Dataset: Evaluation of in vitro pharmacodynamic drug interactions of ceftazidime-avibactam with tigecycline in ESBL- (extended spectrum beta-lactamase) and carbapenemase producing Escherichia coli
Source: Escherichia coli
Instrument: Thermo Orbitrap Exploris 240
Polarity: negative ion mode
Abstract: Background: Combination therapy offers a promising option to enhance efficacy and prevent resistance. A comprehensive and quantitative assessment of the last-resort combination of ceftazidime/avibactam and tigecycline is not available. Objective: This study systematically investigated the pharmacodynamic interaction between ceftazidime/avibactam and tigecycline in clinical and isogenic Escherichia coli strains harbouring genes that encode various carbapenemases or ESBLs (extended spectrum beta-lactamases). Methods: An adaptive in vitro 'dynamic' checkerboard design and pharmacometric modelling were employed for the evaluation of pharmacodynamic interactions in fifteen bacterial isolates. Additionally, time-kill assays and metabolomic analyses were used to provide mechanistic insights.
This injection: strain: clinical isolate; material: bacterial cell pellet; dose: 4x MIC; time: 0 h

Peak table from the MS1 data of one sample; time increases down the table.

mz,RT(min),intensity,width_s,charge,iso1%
364.0610,9.16,1.0e5,7,-,-
548.0538,9.16,8.6e4,5,-,-
513.1274,9.16,8.4e4,5,-,-
431.1245,9.16,7.8e4,8,-,-
76.0315,9.17,2.6e5,14,-,-
170.0920,9.17,1.7e5,227,-,-
436.0615,9.18,1.5e5,13,-,-
62.0215,9.19,7.8e4,177,-,-
285.0263,9.19,7.4e4,10,-,-
141.0206,9.20,6.9e5,8,-,-
65.0146,9.20,1.6e5,30,-,-
234.9760,9.21,9.3e4,61,-,-
369.0775,9.21,8.9e4,6,-,-
272.1730,9.21,8.1e4,6,-,-
61.0181,9.22,2.3e6,14,-,-
141.0399,9.22,4.1e5,5,-,-
118.0511,9.22,1.5e5,12,-,-
545.0154,9.22,1.3e5,16,-,-
352.2135,9.24,2.1e5,22,-,-
171.0277,9.24,8.3e4,13,-,-
61.9884,9.25,1.8e6,9,-,-
73.0296,9.26,3.8e5,41,-,-
85.0295,9.26,2.8e5,4,-,-
253.1447,9.26,1.1e5,14,-,-
119.0171,9.28,6.2e5,31,-,-
258.1824,9.28,2.7e5,6,1,15
266.0744,9.28,9.6e4,10,-,-
361.0553,9.28,7.6e4,7,-,-
235.1215,9.29,8.5e4,22,-,-
221.0308,9.30,2.3e6,15,1,7
307.0676,9.30,2.5e5,9,-,-
367.0893,9.30,1.6e5,8,-,-
688.4917,9.30,1.4e5,13,1,54
303.0340,9.30,1.3e5,12,-,-
294.1793,9.30,1.1e5,16,-,-
167.0328,9.30,7.7e4,9,-,-
61.9884,9.31,2.0e6,4,-,-
85.0296,9.31,3.4e5,4,-,-
222.0304,9.31,2.2e5,15,-,-
388.0745,9.31,8.2e4,9,-,-
202.0292,9.31,7.5e4,141,-,-
323.0447,9.32,2.7e5,13,-,-
448.1504,9.32,7.6e4,8,-,-
493.0845,9.33,1.0e5,8,-,-
179.0383,9.34,4.7e5,37,-,-
141.0215,9.34,3.3e5,5,-,-
141.0399,9.35,2.7e5,8,-,-
119.0730,9.35,1.1e5,104,-,-
203.0233,9.36,1.1e5,42,-,-
61.9884,9.37,2.2e6,4,-,-
297.2437,9.37,7.8e4,38,-,-
425.0587,9.37,7.7e4,10,-,-
140.9941,9.38,2.4e5,6,-,-
61.0182,9.39,2.0e6,2,-,-
137.1047,9.39,2.7e5,298,-,-
83.0252,9.40,3.9e5,13,-,-
141.0141,9.40,2.9e5,17,-,-
61.0182,9.42,2.1e6,3,-,-
141.0192,9.42,9.5e5,2,-,-
158.9393,9.43,2.8e5,25,-,-
142.0204,9.44,1.8e6,14,-,-
121.0886,9.44,1.4e5,254,-,-
83.0252,9.47,5.1e5,5,-,-
112.9858,9.47,9.7e4,101,-,-
61.0182,9.48,2.1e6,9,-,-
156.9910,9.49,7.9e5,3,1,5
141.0134,9.50,2.6e5,7,-,-
251.0593,9.50,7.8e4,25,-,-
132.8680,9.51,1.7e5,11,-,-
141.0402,9.51,1.7e5,6,-,-
83.0252,9.52,4.8e5,3,1,5
129.9760,9.54,1.7e5,16,-,-
85.9997,9.54,8.3e4,140,-,-
140.9938,9.55,1.4e5,3,-,-
141.0394,9.55,1.4e5,4,-,-
83.0252,9.56,4.7e5,4,1,5
143.9916,9.57,3.9e5,11,-,-
127.0015,9.59,1.5e6,4,-,-
92.0476,9.59,2.8e5,8,-,-
141.0404,9.60,1.2e5,5,-,-
83.0252,9.61,5.2e5,5,-,-
73.0296,9.64,3.7e5,11,-,-
61.0182,9.65,2.1e6,3,-,-
156.9911,9.65,8.6e5,7,-,-
141.0207,9.66,2.0e5,14,-,-
141.0393,9.67,1.1e5,8,-,-
92.0476,9.72,2.6e5,37,-,-
61.0182,9.73,2.0e6,8,-,-
73.0296,9.73,3.8e5,4,-,-
77.0286,9.73,3.0e5,3,-,-
77.0286,9.77,1.4e6,3,-,-
116.9726,9.77,1.6e5,23,-,-
140.9942,9.77,8.8e4,10,-,-
73.0296,9.78,3.7e5,6,-,-
172.9581,9.78,2.7e5,109,-,-
83.0252,9.79,5.2e5,17,-,-
89.0245,9.79,3.6e5,4,-,-
159.0317,9.79,3.6e5,7,-,-
162.0063,9.79,2.2e5,6,-,-
121.9442,9.79,7.6e4,28,-,-
